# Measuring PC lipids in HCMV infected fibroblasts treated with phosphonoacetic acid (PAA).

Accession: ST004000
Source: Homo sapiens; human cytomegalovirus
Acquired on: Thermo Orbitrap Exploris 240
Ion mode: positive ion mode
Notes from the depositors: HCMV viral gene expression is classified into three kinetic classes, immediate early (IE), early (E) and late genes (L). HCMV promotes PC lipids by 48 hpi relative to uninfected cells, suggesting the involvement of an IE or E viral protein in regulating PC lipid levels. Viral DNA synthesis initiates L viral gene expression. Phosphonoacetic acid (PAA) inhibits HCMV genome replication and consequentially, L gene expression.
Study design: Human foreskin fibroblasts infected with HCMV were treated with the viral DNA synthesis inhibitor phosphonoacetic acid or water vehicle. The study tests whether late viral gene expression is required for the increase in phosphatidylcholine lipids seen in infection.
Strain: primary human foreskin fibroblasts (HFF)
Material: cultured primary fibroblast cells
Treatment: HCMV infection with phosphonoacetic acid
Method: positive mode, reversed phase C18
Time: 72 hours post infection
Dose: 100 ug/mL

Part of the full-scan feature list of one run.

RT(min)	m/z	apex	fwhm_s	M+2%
7.90	814.5335	4.1e5	6	-
7.90	1528.1154	3.8e5	8	-
7.90	639.6392	3.7e5	4	-
7.90	822.6589	3.5e5	8	-
7.90	1546.1112	3.2e5	8	-
7.90	1377.8392	2.9e5	4	-
7.90	578.4414	2.3e5	16	-
7.91	819.6583	7.2e5	6	-
7.91	667.6712	7.2e5	4	-
7.91	805.6436	6.0e5	4	-
7.91	1122.7883	4.8e5	4	-
7.91	1563.1193	4.6e5	5	-
7.91	857.6744	4.1e5	8	-
7.91	1548.1307	3.7e5	7	-
7.91	1387.8771	3.7e5	5	-
7.91	1582.1790	3.5e5	10	-
7.91	1144.7682	3.0e5	4	-
7.91	1533.1659	2.8e5	4	-
7.91	1475.1253	2.6e5	4	-
7.91	1566.1485	2.5e5	9	-
7.93	790.5327	8.5e5	6	-
7.93	807.6350	8.0e5	12	-
7.93	1543.1502	4.9e5	5	-
7.93	1556.1607	3.2e5	10	-
7.93	1559.1821	3.0e5	5	-
7.93	436.3421	2.6e5	10	-
7.94	506.3838	7.8e5	851	-
7.94	558.5088	7.5e5	5	-
7.94	642.6024	4.9e5	4	-
7.94	339.3451	3.4e5	16	-
7.94	202.1802	2.4e5	6	-
7.96	800.5571	8.3e5	13	-
7.96	523.4715	6.1e5	4	-
7.96	466.3798	5.9e5	75	-
7.96	850.6312	5.4e5	11	-
7.96	686.2023	1.7e5	10	-
7.98	366.3730	8.5e5	40	-
7.98	717.5621	5.7e5	10	-
7.98	564.4260	1.9e5	6	-
7.99	532.3398	6.6e5	9	-
7.99	841.6418	3.2e5	10	-
8.01	761.6513	4.3e5	5	-
8.01	873.7044	3.8e5	10	-
8.01	1600.2216	3.8e5	9	71
8.02	822.5986	8.7e5	6	-
8.02	734.6048	7.8e5	15	-
8.02	735.6086	6.5e5	5	-
8.02	212.2008	4.1e5	14	-
8.02	785.6245	3.6e5	16	-
8.02	490.3892	2.9e5	20	-
8.04	806.5673	7.0e5	6	-
8.04	804.5896	5.9e5	8	-
8.04	889.7357	5.5e5	9	-
8.04	773.6524	5.5e5	12	-
8.04	849.6242	4.2e5	9	-
8.04	1598.2071	3.2e5	9	-
8.04	216.1958	2.5e5	12	-
8.05	895.5759	5.8e5	12	-
8.05	800.1082	5.4e5	6	-
8.05	962.5474	4.4e5	5	-
8.05	237.1638	4.4e5	12	-
8.05	495.4141	2.0e5	7	-
8.07	589.4805	3.6e5	5	-
8.07	888.6474	3.1e5	17	-
8.07	549.4873	2.9e5	7	-
8.07	1082.5485	2.8e5	10	-
8.09	784.6207	7.2e5	11	-
8.09	626.5711	6.6e5	6	-
8.09	480.3084	4.5e5	6	-
8.09	640.5865	4.4e5	8	-
8.09	792.5300	3.7e5	5	-
8.09	504.3083	3.4e5	9	-
8.09	855.6942	3.1e5	6	-
8.09	774.6565	2.9e5	9	-
8.09	669.6222	2.8e5	6	-
8.10	823.6395	8.6e5	24	-
8.10	452.3642	7.2e5	851	-
8.10	704.5576	6.9e5	5	-
8.10	1175.7615	5.7e5	5	-
8.10	852.5881	4.9e5	10	-
8.10	896.5773	3.7e5	11	-
8.12	219.1744	1.8e5	4	-
8.13	823.6043	6.4e5	13	-
8.13	761.6223	4.7e5	14	-
8.13	313.2740	2.0e5	7	-
8.15	827.6350	8.4e5	15	-
8.15	813.5463	2.9e5	9	-
8.17	837.6849	7.4e5	8	-
8.17	1162.8186	6.8e5	6	-
8.17	892.6572	5.9e5	6	-
8.17	821.6520	5.0e5	11	-
8.17	878.5848	4.7e5	14	-
8.17	607.3913	4.4e5	5	-
8.17	762.5254	3.9e5	8	-
8.17	817.6093	3.8e5	4	-
8.17	762.5614	3.4e5	5	-
8.18	760.6194	8.5e5	17	-
8.18	792.5684	7.6e5	5	-
8.18	871.6473	7.3e5	6	-
8.18	972.5878	7.1e5	13	-
8.18	862.6461	6.6e5	5	-
8.18	774.5393	5.9e5	9	-
8.18	615.4957	4.9e5	4	-
8.18	694.6341	4.1e5	9	-
8.18	847.6247	4.1e5	8	-
8.18	761.2201	2.4e5	10	-
8.20	805.6071	6.1e5	5	-
8.20	885.7853	5.9e5	4	-
8.20	587.5482	5.7e5	5	-
8.20	822.5789	5.5e5	5	-
8.20	831.6957	4.1e5	8	-
8.20	833.2406	3.6e5	8	-
8.20	698.2536	2.5e5	10	-
8.21	842.5928	2.7e5	7	-
8.23	824.5543	4.0e5	10	-
8.25	883.7712	8.5e5	5	-
8.25	898.7897	7.3e5	3	-
8.25	897.7858	7.3e5	5	-
8.25	825.6845	5.8e5	8	-
8.25	846.6218	5.5e5	20	-
8.25	624.2360	2.7e5	7	-
8.25	644.5978	2.5e5	11	-
8.25	973.5914	2.1e5	7	-
8.25	838.5595	1.9e5	13	-
8.26	296.3311	3.6e5	4	-
8.26	913.8101	3.4e5	5	-
8.26	1296.3618	2.6e5	7	-
8.28	872.6367	4.7e5	20	-
8.29	824.6152	6.5e5	8	-
8.29	945.6250	3.7e5	8	-
8.29	826.6880	2.9e5	9	-
8.29	785.6521	2.2e5	12	-
8.29	818.6085	2.0e5	6	-
8.29	718.5373	1.8e5	8	-
8.29	840.5745	1.8e5	23	-
8.31	778.5713	5.0e5	9	-
8.31	660.5559	4.4e5	5	-
8.31	894.6226	2.4e5	14	-
8.31	823.1613	2.1e5	4	-
8.31	682.6341	1.7e5	6	-
8.31	744.6499	1.7e5	5	-
8.33	890.6642	3.9e5	12	-
8.33	1012.7061	2.9e5	5	-
8.33	538.5385	2.8e5	38	-
8.33	632.5971	2.6e5	4	-
8.33	636.5559	2.4e5	9	-
8.33	987.6150	2.4e5	10	-
8.33	564.4256	1.7e5	20	-
8.33	702.6022	1.7e5	5	-
8.33	965.6248	1.5e5	12	-
8.34	796.5835	5.5e5	9	-
8.34	1075.8722	3.3e5	4	-
8.34	1033.8238	2.4e5	4	-
8.34	843.6570	2.1e5	10	-
8.34	1108.6201	2.1e5	15	-
8.34	637.5596	1.9e5	5	-
8.36	836.1688	4.3e5	8	-
8.36	903.6536	4.3e5	12	-
8.36	768.5515	4.3e5	7	-
8.36	862.6285	3.8e5	14	-
8.36	895.6254	2.0e5	11	-
8.36	216.1959	1.7e5	11	-
8.36	720.6505	1.4e5	6	-
8.36	998.6057	1.3e5	12	-
8.36	866.5891	1.2e5	12	-
8.37	576.5710	7.0e5	5	-
8.37	614.5350	4.5e5	7	-
8.37	920.6432	3.5e5	15	-
8.37	695.7017	3.4e5	4	-
8.37	698.6293	2.8e5	5	-
8.37	1022.7475	2.8e5	5	-
8.37	656.5828	2.6e5	5	-
8.37	933.6353	2.2e5	11	-
8.37	893.6249	2.2e5	11	-
8.37	1001.7694	2.2e5	4	-
8.37	616.5634	1.8e5	6	-
8.37	1039.6285	1.6e5	6	-
8.37	765.6081	1.2e5	11	-
8.37	419.3156	1.1e5	33	-
8.39	1107.6161	3.8e5	12	-
8.39	578.4414	2.5e5	12	-
8.39	858.6799	2.4e5	5	-
8.39	279.0932	1.9e5	10	-
8.39	868.6045	1.8e5	22	-
8.39	955.6170	1.7e5	10	-
8.39	684.6139	1.6e5	6	-
8.39	544.4356	1.6e5	22	-
8.39	592.4571	1.5e5	21	-
8.39	226.1994	1.0e5	29	-
8.39	897.6370	9.6e4	13	-
8.41	806.6058	8.1e5	8	-
8.41	828.6471	7.9e5	14	20
8.41	834.6794	2.1e5	4	-
8.41	202.1802	1.8e5	26	-
8.41	828.5848	1.7e5	12	-
8.41	1029.6003	1.6e5	12	-
8.41	624.5560	1.2e5	6	-
8.42	798.6818	7.2e5	5	-
8.42	820.6628	6.1e5	5	-
8.42	532.3395	2.1e5	5	-
8.42	982.7764	1.6e5	5	-
8.42	770.5701	1.5e5	8	-
8.42	482.4048	1.4e5	12	-
8.42	988.6192	1.4e5	12	-
8.42	372.3190	1.3e5	15	-
8.42	1056.6188	1.1e5	8	-
8.42	217.1071	8.8e4	12	-
8.44	721.7183	7.0e5	8	17
8.44	642.6026	6.8e5	6	-
8.44	656.6187	5.9e5	5	-
8.44	313.2737	4.9e5	4	-
8.44	657.6222	4.3e5	6	-
8.44	607.4703	3.8e5	6	-
8.44	436.3419	1.8e5	15	-
8.44	658.5536	1.2e5	6	-
8.45	822.5984	5.5e5	7	-
8.45	707.7020	3.7e5	7	-
8.45	642.5794	3.5e5	8	-
8.45	679.6707	3.0e5	6	-
8.45	693.6864	2.8e5	8	-
8.45	610.6242	2.5e5	18	-
8.45	1243.5904	1.5e5	12	-
8.45	844.5784	1.5e5	4	-
8.45	1032.8574	9.3e4	6	-
8.47	846.6778	2.9e5	4	-
8.47	824.6982	2.3e5	4	-
8.47	664.6347	1.4e5	5	-
8.47	836.5420	1.1e5	18	-
8.47	423.3263	9.1e4	12	-
8.49	551.5505	3.8e5	5	-
8.49	201.2042	1.0e5	8	-
8.50	804.5875	7.6e5	7	-
8.50	861.6812	3.3e5	11	-
8.50	431.2376	1.4e5	10	-
8.50	640.6624	1.2e5	16	-
8.50	791.6908	1.1e5	6	-
8.50	656.5438	8.2e4	7	-
8.50	236.1725	7.8e4	26	-
8.50	612.1823	6.2e4	13	-
8.52	827.5739	2.3e5	21	-
8.52	313.1435	7.5e4	15	-
8.53	682.6342	8.5e5	5	12
8.53	633.4853	5.8e5	6	-
8.53	1007.7886	2.8e5	5	-
8.53	1164.8329	2.5e5	4	-
8.53	1186.8161	2.0e5	5	-
8.53	962.5460	1.2e5	9	-
8.53	444.4045	9.7e4	15	-
8.53	221.1172	9.3e4	15	-
8.53	660.6140	8.9e4	14	-
8.53	732.5890	8.5e4	12	-
8.53	779.5557	8.3e4	8	-
8.53	445.1200	6.4e4	9	-
8.55	577.5186	5.7e5	7	-
8.55	808.6211	4.3e5	14	-
8.55	850.6333	3.5e5	6	-
8.55	339.2892	3.1e5	6	-
8.55	642.5456	2.3e5	3	-
8.55	595.5297	1.4e5	4	-
8.55	814.5594	1.4e5	21	-
8.55	974.6037	9.8e4	9	-
8.55	1091.6873	7.4e4	8	-
8.55	997.6575	7.0e4	8	-
8.55	712.4857	6.9e4	10	-
8.57	719.7026	8.6e5	5	-
8.57	705.6866	8.5e5	5	-
8.57	690.6507	4.4e5	5	-
8.57	684.5699	4.2e5	5	-
8.57	823.6668	3.8e5	8	-
8.57	1058.8716	2.2e5	5	-
8.57	830.6025	1.9e5	13	-
8.57	959.6411	1.2e5	9	-
8.57	818.5917	9.5e4	5	-
8.57	869.6068	7.4e4	6	-
8.58	800.6516	7.4e5	19	-
8.58	825.6555	5.9e5	26	-
8.58	813.6200	2.5e5	10	-
8.58	843.5947	1.2e5	10	-
8.58	908.2584	8.9e4	13	-
8.58	536.3709	7.2e4	7	-
8.60	622.6130	2.7e5	6	-
8.60	809.6241	2.5e5	12	-
8.60	848.6529	2.1e5	20	-
8.60	849.6826	1.6e5	9	-
8.60	834.5234	1.6e5	33	-
8.60	848.6165	1.2e5	9	-
8.60	855.6654	1.2e5	38	-
8.60	674.6077	1.0e5	7	-
8.60	762.6351	9.6e4	15	-
8.60	734.6057	9.6e4	4	-
8.60	394.3467	8.0e4	15	-
8.60	545.4384	6.2e4	8	-
8.61	826.6312	4.5e5	13	-
8.61	618.5453	3.9e5	5	-
8.61	666.6391	2.8e5	5	-
8.61	608.5975	2.3e5	5	-
8.61	702.6394	2.1e5	6	-
8.61	623.5009	2.0e5	6	-
8.61	361.2736	1.7e5	6	-
8.61	660.5922	1.3e5	8	-
8.61	425.4464	1.0e5	29	-
8.61	549.2406	9.5e4	18	-
8.61	567.5729	7.4e4	16	-
8.63	780.5884	5.4e5	7	-
8.63	708.6496	3.9e5	8	-
8.63	802.5704	2.6e5	9	-
8.63	710.7139	2.5e5	5	-
8.63	632.6337	2.4e5	4	-
8.63	696.6987	1.8e5	4	-
8.63	590.5868	1.7e5	4	-
8.63	773.6530	1.1e5	4	-
8.63	1075.7125	8.0e4	6	-
8.65	643.5272	7.1e5	7	-
8.65	970.6540	3.9e5	5	-
8.65	603.5343	2.9e5	6	-
8.65	659.5007	2.6e5	5	-
8.65	1224.9555	2.2e5	4	-
8.65	686.5717	1.5e5	7	-
8.66	735.7335	6.7e5	5	-
8.66	694.6342	5.6e5	6	-
8.66	721.7180	4.3e5	5	-
8.66	707.7026	2.8e5	5	-
8.66	693.6864	2.6e5	6	-
8.66	698.2545	2.1e5	7	47
8.66	778.5538	1.8e5	47	-
8.66	911.8020	1.6e5	5	-
8.66	1000.6196	1.1e5	13	-
8.66	438.3787	6.4e4	7	-
8.68	667.6903	5.7e5	13	-
8.68	656.5959	4.2e5	5	-
8.68	939.8333	3.0e5	4	-
8.68	615.5797	1.5e5	5	-
8.68	600.5558	1.1e5	9	-
8.68	907.2602	1.0e5	18	-
8.68	591.4370	7.9e4	9	-
8.68	518.3838	7.7e4	11	-
8.68	917.6801	7.7e4	13	-
8.68	201.2043	7.1e4	8	-
8.69	746.6657	5.0e5	6	-
8.69	704.6184	5.0e5	6	-
8.69	667.5270	4.5e5	5	-
8.69	730.6132	3.4e5	4	-
8.69	718.6342	2.7e5	7	-
8.69	732.6493	2.4e5	6	-
8.69	876.6664	2.2e5	5	-
8.69	897.7857	1.9e5	5	-
8.69	565.5188	1.3e5	6	-
8.69	728.6552	1.2e5	5	-
8.69	526.4310	1.1e5	23	-
8.69	720.5538	9.7e4	8	-
8.71	644.5612	3.6e5	5	-
8.71	684.6495	2.3e5	5	-
8.71	683.5010	1.7e5	4	-
8.71	900.6690	1.7e5	21	-
8.71	649.5166	1.6e5	4	-
8.71	654.6185	1.3e5	5	-
8.71	686.6085	1.2e5	5	-
8.71	238.1670	7.0e4	9	-
8.71	341.3052	6.2e4	6	-
8.73	835.6668	4.2e5	6	-
8.73	806.6025	3.6e5	7	-
8.73	672.6291	2.6e5	7	-
8.73	828.5840	1.4e5	8	-
8.73	686.4389	9.9e4	14	-
8.73	453.3664	8.5e4	22	-
8.73	240.2322	8.5e4	8	-
8.73	482.4047	6.6e4	14	-
8.74	892.6793	6.1e5	14	-
8.74	548.5035	3.6e5	4	-
8.74	875.6569	2.2e5	18	-
8.74	916.6788	1.4e5	22	-
8.74	546.4517	9.5e4	18	-
8.74	626.5716	9.1e4	9	-
8.74	566.8879	8.4e4	11	-
8.74	765.6083	7.3e4	12	-
8.74	704.5784	6.2e4	7	-
8.74	355.0696	6.1e4	7	-
8.76	850.6670	3.7e5	10	-
8.76	1002.7809	1.3e5	6	-
8.76	489.3132	1.2e5	27	-
8.77	896.6370	1.9e5	21	-
8.77	688.5882	1.7e5	7	-
8.77	311.2344	9.0e4	17	-
8.77	520.4358	7.4e4	14	-
8.79	853.6548	4.4e5	8	-
8.79	874.6532	3.6e5	27	-
8.79	660.6310	3.0e5	5	-
8.79	706.6128	2.8e5	5	-
8.79	922.6584	2.5e5	13	29
8.79	838.1831	2.0e5	9	-
8.79	935.6493	1.4e5	9	-
8.79	880.6758	1.3e5	9	-
8.79	819.7126	1.1e5	7	-
8.79	1041.6442	1.0e5	6	-
8.79	217.1071	8.8e4	9	-
8.79	1058.6342	8.7e4	7	-
8.79	831.6644	7.8e4	10	-
8.79	225.2092	6.5e4	7	-
8.81	802.6320	8.0e5	8	19
8.81	826.6675	5.6e5	21	-
